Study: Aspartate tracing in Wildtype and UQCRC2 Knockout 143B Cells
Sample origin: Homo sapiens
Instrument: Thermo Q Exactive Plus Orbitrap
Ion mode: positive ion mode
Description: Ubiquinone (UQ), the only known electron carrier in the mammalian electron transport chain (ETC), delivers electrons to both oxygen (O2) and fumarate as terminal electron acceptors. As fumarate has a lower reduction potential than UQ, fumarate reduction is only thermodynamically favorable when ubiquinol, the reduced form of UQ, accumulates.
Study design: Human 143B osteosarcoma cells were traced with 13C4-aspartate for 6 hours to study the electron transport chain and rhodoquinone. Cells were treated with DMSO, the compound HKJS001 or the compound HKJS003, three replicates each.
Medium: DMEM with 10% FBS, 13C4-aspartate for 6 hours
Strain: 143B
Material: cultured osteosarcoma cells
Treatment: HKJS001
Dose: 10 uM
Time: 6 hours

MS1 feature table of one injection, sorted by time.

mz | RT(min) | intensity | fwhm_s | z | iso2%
448.362 | 0.12 | 4.1e4 | 12 | - | -
268.175 | 0.12 | 3.6e4 | 17 | - | -
104.037 | 0.15 | 3.7e4 | 39 | - | -
851.786 | 0.15 | 3.0e4 | 7 | - | -
484.383 | 0.17 | 3.6e4 | 45 | - | -
452.279 | 0.17 | 3.5e4 | 34 | - | -
206.117 | 0.17 | 2.9e4 | 10 | - | -
435.166 | 0.20 | 1.6e5 | 13 | - | -
235.205 | 0.20 | 3.1e4 | 12 | - | -
208.133 | 0.24 | 3.9e4 | 9 | - | -
396.331 | 0.24 | 3.1e4 | 13 | - | -
521.326 | 0.27 | 5.8e4 | 41 | - | -
125.082 | 0.27 | 4.0e4 | 9 | - | -
192.175 | 0.27 | 3.4e4 | 47 | - | -
93.070 | 0.27 | 3.4e4 | 7 | - | -
267.143 | 0.27 | 2.7e4 | 7 | - | -
499.313 | 0.29 | 3.7e4 | 18 | - | -
117.960 | 0.29 | 3.5e4 | 29 | - | -
138.128 | 0.29 | 3.5e4 | 13 | - | -
82.066 | 0.29 | 3.5e4 | 34 | - | -
165.091 | 0.29 | 3.1e4 | 19 | - | -
115.054 | 0.32 | 3.3e4 | 16 | - | -
209.013 | 0.37 | 3.3e4 | 9 | - | -
157.097 | 0.37 | 3.2e4 | 19 | - | -
848.512 | 0.39 | 3.7e4 | 53 | - | -
168.123 | 0.39 | 3.3e4 | 9 | - | -
173.155 | 0.39 | 3.1e4 | 16 | - | -
543.841 | 0.39 | 3.0e4 | 12 | - | -
230.247 | 0.39 | 2.9e4 | 22 | - | -
165.991 | 0.41 | 4.7e4 | 74 | - | -
560.470 | 0.41 | 3.9e4 | 23 | - | -
224.044 | 0.41 | 3.1e4 | 9 | - | -
285.334 | 0.41 | 2.7e4 | 7 | - | -
171.157 | 0.44 | 4.7e4 | 18 | - | -
223.169 | 0.44 | 3.7e4 | 28 | - | -
152.143 | 0.44 | 3.3e4 | 20 | - | -
435.167 | 0.46 | 1.0e5 | 10 | - | -
340.196 | 0.46 | 3.7e4 | 15 | - | -
125.096 | 0.46 | 3.2e4 | 28 | - | -
97.040 | 0.46 | 3.0e4 | 16 | - | -
